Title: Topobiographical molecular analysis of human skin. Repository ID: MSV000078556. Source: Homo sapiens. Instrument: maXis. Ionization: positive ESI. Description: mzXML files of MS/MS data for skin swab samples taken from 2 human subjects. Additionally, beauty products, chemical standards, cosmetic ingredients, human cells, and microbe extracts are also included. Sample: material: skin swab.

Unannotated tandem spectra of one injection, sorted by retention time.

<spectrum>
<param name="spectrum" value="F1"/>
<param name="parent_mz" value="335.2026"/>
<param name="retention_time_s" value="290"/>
<MZ>106.035 123.116 149.057 150.065 151.081 230.074 315.192 316.277 333.161 333.202</MZ>
<ab>87 20 80 32 21 23 21 30 32 100</ab>
</spectrum>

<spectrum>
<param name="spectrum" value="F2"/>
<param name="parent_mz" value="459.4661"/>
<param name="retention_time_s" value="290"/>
<MZ>105.028 131.004 153.055 173.088 204.111 214.005 230.245 231.247 241.006 441.270</MZ>
<ab>8 8 8 8 8 9 100 21 9 12</ab>
</spectrum>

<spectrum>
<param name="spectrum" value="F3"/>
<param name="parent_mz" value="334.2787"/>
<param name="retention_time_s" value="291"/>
<MZ>105.031 135.081 149.058 149.128 150.062 178.096 283.184 298.273 316.283 332.314</MZ>
<ab>48 7 100 7 29 6 7 14 22 18</ab>
</spectrum>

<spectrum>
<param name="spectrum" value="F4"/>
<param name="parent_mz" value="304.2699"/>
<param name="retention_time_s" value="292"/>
<MZ>105.037 167.106 251.234 256.260 268.260 269.264 270.269 285.276 286.270 287.276</MZ>
<ab>14 14 14 14 76 14 15 14 100 18</ab>
</spectrum>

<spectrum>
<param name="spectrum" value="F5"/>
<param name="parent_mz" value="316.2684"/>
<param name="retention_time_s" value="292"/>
<MZ>105.032 149.058 150.060 173.122 177.086 195.099 218.102 261.184 280.258 281.271</MZ>
<ab>15 100 8 5 7 6 5 6 11 7</ab>
</spectrum>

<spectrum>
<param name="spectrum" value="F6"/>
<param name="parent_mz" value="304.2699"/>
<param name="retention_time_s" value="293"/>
<MZ>113.060 129.072 171.095 213.119 250.257 256.262 267.168 268.264 269.248 286.274</MZ>
<ab>40 22 22 25 28 59 29 32 30 100</ab>
</spectrum>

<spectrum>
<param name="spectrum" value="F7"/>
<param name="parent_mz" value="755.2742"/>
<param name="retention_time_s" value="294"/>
<MZ>119.086 146.068 195.113 206.113 357.851 374.202 405.249 409.249 615.295 753.420</MZ>
<ab>52 50 82 82 52 57 55 61 100 52</ab>
</spectrum>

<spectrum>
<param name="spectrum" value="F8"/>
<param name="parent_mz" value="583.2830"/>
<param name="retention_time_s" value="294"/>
<MZ>123.044 261.101 267.154 322.149 345.662 406.218 547.361 547.770 581.324 581.364</MZ>
<ab>88 74 66 52 56 54 62 56 100 66</ab>
</spectrum>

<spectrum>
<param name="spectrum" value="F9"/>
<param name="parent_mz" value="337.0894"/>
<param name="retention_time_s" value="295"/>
<MZ>143.104 153.997 191.139 206.087 229.182 244.214 275.228 279.045 285.159 335.218</MZ>
<ab>13 15 14 16 14 14 17 14 16 100</ab>
</spectrum>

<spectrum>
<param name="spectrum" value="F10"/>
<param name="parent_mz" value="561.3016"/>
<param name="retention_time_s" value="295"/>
<MZ>125.094 213.111 227.127 355.207 369.223 373.217 387.235 401.214 525.305 543.312</MZ>
<ab>34 54 45 33 29 100 43 35 34 46</ab>
</spectrum>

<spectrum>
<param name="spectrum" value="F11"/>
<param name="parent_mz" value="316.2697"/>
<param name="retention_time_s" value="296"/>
<MZ>105.031 149.058 150.060 171.099 177.088 263.232 280.262 281.264 298.272 299.275</MZ>
<ab>15 100 13 8 15 5 39 8 49 10</ab>
</spectrum>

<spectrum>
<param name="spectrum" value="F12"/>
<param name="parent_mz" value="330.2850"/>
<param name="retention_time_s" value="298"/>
<MZ>105.033 106.035 107.069 149.058 211.203 264.264 276.267 277.212 294.276 295.279</MZ>
<ab>27 6 7 100 7 8 6 11 44 8</ab>
</spectrum>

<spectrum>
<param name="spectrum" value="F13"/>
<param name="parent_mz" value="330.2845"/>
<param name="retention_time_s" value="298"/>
<MZ>105.033 149.058 150.060 211.205 217.122 264.268 294.276 295.277 312.290 313.300</MZ>
<ab>35 100 10 5 4 10 56 12 8 4</ab>
</spectrum>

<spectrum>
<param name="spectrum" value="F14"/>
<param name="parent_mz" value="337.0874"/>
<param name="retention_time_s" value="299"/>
<MZ>99.084 105.034 157.096 173.093 191.062 203.136 245.190 284.112 299.214 335.216</MZ>
<ab>21 28 23 21 22 21 21 21 21 100</ab>
</spectrum>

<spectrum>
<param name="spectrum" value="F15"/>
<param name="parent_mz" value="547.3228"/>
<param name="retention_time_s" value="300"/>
<MZ>217.140 245.136 337.104 359.239 369.222 387.235 511.323 512.325 529.333 545.337</MZ>
<ab>34 27 38 35 19 100 21 17 69 31</ab>
</spectrum>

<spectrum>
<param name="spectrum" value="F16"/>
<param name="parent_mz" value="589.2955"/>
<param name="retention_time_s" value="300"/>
<MZ>213.111 227.127 383.205 397.217 401.215 402.217 415.232 553.297 571.311 572.314</MZ>
<ab>37 62 41 31 100 36 55 56 81 30</ab>
</spectrum>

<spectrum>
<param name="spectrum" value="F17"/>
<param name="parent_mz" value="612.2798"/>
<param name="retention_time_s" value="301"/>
<MZ>177.089 239.119 249.047 277.214 299.189 317.952 337.096 478.720 609.360 610.335</MZ>
<ab>100 69 64 62 62 69 93 67 100 67</ab>
</spectrum>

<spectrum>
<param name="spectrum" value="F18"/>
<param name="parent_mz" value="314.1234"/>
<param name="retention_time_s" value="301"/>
<MZ>95.085 96.091 105.031 149.057 157.091 177.087 193.131 277.215 293.150 295.216</MZ>
<ab>8 7 23 100 9 10 7 12 7 9</ab>
</spectrum>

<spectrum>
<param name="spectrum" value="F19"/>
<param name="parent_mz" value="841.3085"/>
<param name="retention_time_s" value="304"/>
<MZ>105.067 116.987 129.066 180.090 211.109 213.125 261.196 409.205 601.259 676.409</MZ>
<ab>95 66 100 64 82 75 77 82 68 84</ab>
</spectrum>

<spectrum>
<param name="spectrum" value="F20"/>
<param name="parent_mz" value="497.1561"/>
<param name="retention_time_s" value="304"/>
<MZ>139.110 155.109 247.205 261.108 305.217 315.129 333.131 337.102 411.186 481.271</MZ>
<ab>50 48 48 100 48 61 52 48 50 54</ab>
</spectrum>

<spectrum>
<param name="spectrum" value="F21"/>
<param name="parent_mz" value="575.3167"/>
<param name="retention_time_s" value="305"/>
<MZ>227.126 245.136 261.113 337.103 365.133 369.223 387.235 415.230 539.319 557.330</MZ>
<ab>94 59 44 64 65 61 77 100 41 82</ab>
</spectrum>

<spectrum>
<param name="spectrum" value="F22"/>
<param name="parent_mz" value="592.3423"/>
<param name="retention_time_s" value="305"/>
<MZ>125.096 227.126 245.136 369.226 387.235 415.232 555.347 557.330 558.333 575.339</MZ>
<ab>37 60 29 42 80 57 32 100 43 29</ab>
</spectrum>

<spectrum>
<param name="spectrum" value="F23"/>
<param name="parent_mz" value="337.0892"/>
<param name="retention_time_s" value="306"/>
<MZ>150.062 174.143 191.081 219.133 230.134 237.094 241.110 307.137 335.170 335.215</MZ>
<ab>45 51 51 47 49 47 51 49 62 100</ab>
</spectrum>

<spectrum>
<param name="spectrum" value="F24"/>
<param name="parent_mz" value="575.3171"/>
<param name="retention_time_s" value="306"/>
<MZ>227.126 245.136 337.104 365.134 369.224 387.236 399.235 415.231 539.318 557.331</MZ>
<ab>100 41 30 28 48 82 23 49 61 66</ab>
</spectrum>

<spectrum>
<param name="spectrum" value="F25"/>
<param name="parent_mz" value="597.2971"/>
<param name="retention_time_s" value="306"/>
<MZ>139.110 189.113 195.026 249.091 298.165 321.033 391.208 429.157 477.716 595.344</MZ>
<ab>29 17 21 19 20 19 18 18 19 100</ab>
</spectrum>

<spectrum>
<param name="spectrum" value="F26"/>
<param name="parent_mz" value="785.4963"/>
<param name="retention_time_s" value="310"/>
<MZ>121.060 199.061 268.261 269.264 365.122 371.325 372.328 415.210 437.191 438.197</MZ>
<ab>5 5 100 23 5 81 14 5 15 9</ab>
</spectrum>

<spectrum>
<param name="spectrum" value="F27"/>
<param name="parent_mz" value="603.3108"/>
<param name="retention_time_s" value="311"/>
<MZ>125.094 227.126 365.133 397.221 398.226 415.232 416.232 567.316 568.316 585.327</MZ>
<ab>12 58 17 44 14 100 26 48 17 40</ab>
</spectrum>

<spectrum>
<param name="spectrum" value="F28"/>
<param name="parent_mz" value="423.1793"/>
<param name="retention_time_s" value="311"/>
<MZ>115.053 153.091 167.106 183.210 232.123 240.127 295.186 299.248 406.254 416.756</MZ>
<ab>58 46 100 48 48 69 58 50 54 48</ab>
</spectrum>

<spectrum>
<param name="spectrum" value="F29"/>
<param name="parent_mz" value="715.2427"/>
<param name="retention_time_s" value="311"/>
<MZ>125.094 145.027 177.052 178.055 203.104 245.128 288.247 328.154 353.105 712.452</MZ>
<ab>14 62 100 21 14 16 16 15 15 15</ab>
</spectrum>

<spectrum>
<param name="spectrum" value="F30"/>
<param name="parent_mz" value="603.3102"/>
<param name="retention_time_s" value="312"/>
<MZ>125.095 227.126 261.105 365.134 397.218 415.230 416.233 567.316 585.326 586.330</MZ>
<ab>17 62 20 57 55 100 17 55 32 27</ab>
</spectrum>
